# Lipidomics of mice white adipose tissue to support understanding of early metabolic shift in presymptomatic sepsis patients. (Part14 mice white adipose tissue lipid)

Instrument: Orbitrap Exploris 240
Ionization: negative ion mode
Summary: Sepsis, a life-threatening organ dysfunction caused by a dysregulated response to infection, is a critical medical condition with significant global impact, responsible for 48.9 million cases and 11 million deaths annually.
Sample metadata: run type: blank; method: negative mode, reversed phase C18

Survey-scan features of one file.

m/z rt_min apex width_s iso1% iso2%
588.826 16.92 2.6e4 18 - -
388.891 16.92 2.3e4 45 - -
400.783 16.95 3.0e4 35 - -
502.850 16.95 2.8e4 20 - -
458.867 16.96 3.3e4 14 - -
988.700 16.96 2.9e4 9 - -
689.847 16.96 2.3e4 23 - -
233.915 16.97 2.5e4 19 - -
576.175 16.98 3.0e4 14 - -
353.200 16.99 2.6e4 32 - -
628.875 16.99 2.4e4 13 - -
366.905 16.99 2.2e4 13 - -
666.060 16.99 2.2e4 10 - -
556.874 17.00 2.4e4 9 - -
987.697 17.02 3.5e4 17 - -
422.230 17.02 3.0e4 27 - -
355.158 17.02 2.6e4 37 - -
589.841 17.02 2.4e4 7 - -
788.779 17.02 2.3e4 7 - -
695.793 17.02 2.3e4 8 - -
574.849 17.03 2.8e4 9 - -
475.175 17.04 2.6e4 29 - -
782.832 17.06 2.6e4 16 - -
447.921 17.06 2.4e4 4 - -
570.838 17.06 2.4e4 30 - -
302.899 17.07 2.9e4 18 - -
363.942 17.07 2.6e4 38 - -
364.939 17.08 3.1e4 12 - -
307.935 17.08 2.8e4 74 - -
487.305 17.08 2.4e4 4 - -
262.892 17.08 2.2e4 16 - -
769.798 17.09 3.0e4 8 - -
369.127 17.10 2.4e4 20 - -
253.965 17.10 2.2e4 10 - -
598.854 17.12 5.1e4 34 - -
779.825 17.12 3.0e4 16 - -
731.831 17.12 2.2e4 21 - -
721.799 17.14 2.2e4 9 - -
313.165 17.14 2.2e4 7 - -
243.956 17.15 4.2e4 14 - -
315.877 17.15 2.7e4 5 - -
425.865 17.15 2.4e4 3 - -
383.189 17.15 2.3e4 12 - -
581.526 17.16 3.1e4 10 - -
434.862 17.16 3.0e4 23 - -
921.710 17.18 2.6e4 4 - -
780.824 17.20 3.0e4 9 - -
656.813 17.20 3.0e4 26 - -
844.801 17.20 2.6e4 16 - -
337.205 17.20 2.4e4 6 - -
264.934 17.21 2.3e4 28 - -
708.826 17.22 4.3e4 35 - -
704.813 17.22 3.0e4 10 - -
627.805 17.22 2.4e4 13 - -
438.874 17.23 2.9e4 22 - -
366.905 17.23 2.3e4 8 - -
660.840 17.23 2.3e4 9 - -
430.860 17.23 2.3e4 9 - -
773.809 17.24 2.5e4 9 - -
227.931 17.24 2.3e4 41 - -
717.786 17.25 2.2e4 14 - -
631.821 17.27 2.8e4 39 - -
525.144 17.27 2.5e4 13 - -
478.800 17.27 2.4e4 12 - -
425.865 17.27 2.2e4 6 - -
341.913 17.29 3.8e4 49 - -
359.973 17.29 3.1e4 47 - -
257.919 17.29 2.5e4 7 - -
384.897 17.29 2.5e4 9 - -
458.128 17.29 2.2e4 8 - -
566.835 17.30 2.7e4 7 - -
475.886 17.30 2.5e4 48 - -
384.862 17.30 2.2e4 13 - -
798.804 17.31 2.2e4 11 - -
552.822 17.33 3.6e4 16 - -
808.834 17.33 2.9e4 9 - -
720.790 17.33 2.9e4 18 - -
611.832 17.33 2.6e4 12 - -
562.823 17.34 2.8e4 14 - -
604.196 17.34 2.4e4 3 - -
735.843 17.34 2.3e4 9 - -
250.982 17.35 4.4e4 11 - -
234.912 17.35 3.1e4 24 - -
293.885 17.35 2.3e4 45 - -
493.853 17.36 2.4e4 7 - -
219.862 17.37 2.8e4 37 - -
506.861 17.38 2.8e4 33 - -
359.875 17.38 2.7e4 17 - -
792.860 17.38 2.6e4 19 - -
317.965 17.39 3.4e4 96 - -
634.823 17.39 2.4e4 17 - -
659.825 17.41 3.5e4 39 - -
521.854 17.41 3.1e4 43 - -
597.134 17.41 2.3e4 7 - -
531.883 17.42 4.2e4 48 - -
608.193 17.42 2.7e4 17 - -
399.927 17.42 2.2e4 6 - -
780.825 17.43 2.3e4 13 - -
566.903 17.44 3.8e4 50 - -
704.813 17.44 3.0e4 12 - -
857.774 17.44 2.3e4 4 - -
368.907 17.44 2.2e4 5 - -
591.838 17.45 2.9e4 26 - -
282.941 17.45 2.6e4 29 - -
388.891 17.45 2.5e4 7 - -
570.837 17.45 2.5e4 14 - -
232.932 17.45 2.2e4 9 - -
773.810 17.46 3.1e4 16 - -
580.866 17.47 3.1e4 46 - -
257.919 17.47 2.9e4 18 - -
581.526 17.47 2.8e4 9 - -
789.788 17.47 2.4e4 6 - -
463.896 17.48 4.8e4 13 - -
492.898 17.48 2.9e4 16 - -
799.822 17.48 2.3e4 3 - -
523.850 17.49 3.2e4 113 - -
420.899 17.49 2.9e4 45 - -
727.812 17.49 2.6e4 28 - -
803.831 17.50 3.0e4 4 - -
438.874 17.50 2.9e4 16 - -
585.829 17.50 2.4e4 11 - -
400.783 17.50 2.3e4 30 - -
322.904 17.52 2.9e4 50 - -
394.175 17.53 2.4e4 9 - -
721.801 17.53 2.2e4 12 - -
286.922 17.54 2.6e4 14 - -
793.803 17.54 2.3e4 10 - -
648.853 17.54 2.3e4 12 - -
227.967 17.55 3.2e4 4 - -
475.174 17.55 2.5e4 13 - -
274.982 17.55 2.4e4 9 - -
434.892 17.55 2.2e4 5 - -
554.214 17.56 3.2e4 22 - -
525.143 17.56 2.7e4 10 - -
437.892 17.56 2.4e4 17 - -
656.814 17.56 2.3e4 16 - -
327.180 17.57 2.2e4 16 - -
369.127 17.58 2.6e4 25 - -
552.822 17.58 2.4e4 13 - -
252.997 17.59 2.8e4 35 - -
387.875 17.59 2.6e4 37 - -
356.910 17.59 2.2e4 14 - -
385.879 17.61 3.3e4 53 - -
653.815 17.61 2.6e4 22 - -
485.886 17.61 2.4e4 7 - -
355.158 17.61 2.4e4 7 - -
344.997 17.61 2.2e4 7 - -
410.162 17.63 3.0e4 57 - -
844.802 17.63 2.8e4 7 - -
607.328 17.63 2.7e4 18 - -
317.892 17.63 2.4e4 19 - -
431.856 17.63 2.4e4 35 - -
611.832 17.64 3.0e4 14 - -
772.800 17.64 2.3e4 5 - -
295.955 17.64 2.2e4 34 - -
250.981 17.65 3.4e4 12 - -
724.801 17.65 2.5e4 7 - -
666.060 17.66 3.5e4 45 - -
517.112 17.66 2.7e4 13 - -
417.899 17.66 2.5e4 11 - -
466.161 17.66 2.5e4 12 - -
343.910 17.66 2.3e4 4 - -
264.934 17.66 2.2e4 14 - -
449.312 17.67 3.6e4 5 - -
381.868 17.67 2.6e4 7 - -
227.931 17.67 2.5e4 30 - -
585.829 17.67 2.5e4 6 - -
447.920 17.67 2.3e4 16 - -
275.906 17.67 2.2e4 9 - -
576.175 17.68 3.3e4 58 - -
342.008 17.68 2.5e4 12 - -
803.830 17.68 2.3e4 3 - -
766.785 17.68 2.2e4 7 - -
769.797 17.69 2.8e4 9 - -
648.853 17.70 2.4e4 5 - -
795.801 17.70 2.3e4 7 - -
741.862 17.71 3.1e4 13 - -
779.825 17.71 2.9e4 32 70 -
757.834 17.71 2.6e4 19 - -
552.822 17.71 2.3e4 5 - -
458.129 17.71 2.3e4 13 - -
792.860 17.72 2.9e4 6 - -
364.940 17.72 2.9e4 12 - -
453.867 17.72 2.7e4 46 - -
735.845 17.72 2.4e4 12 - -
740.846 17.73 3.0e4 89 - -
242.176 17.73 2.5e4 5 - -
207.976 17.73 2.2e4 16 - -
498.916 17.75 3.4e4 41 - -
494.245 17.75 2.5e4 16 - -
437.893 17.75 2.3e4 5 - -
583.118 17.75 2.3e4 7 - -
692.790 17.76 3.5e4 57 - -
495.848 17.76 2.4e4 12 - -
259.897 17.76 2.4e4 30 - -
433.872 17.78 3.2e4 20 - -
809.848 17.78 2.3e4 14 - -
593.123 17.79 3.0e4 14 - -
631.822 17.79 2.9e4 6 - -
627.806 17.79 2.3e4 9 - -
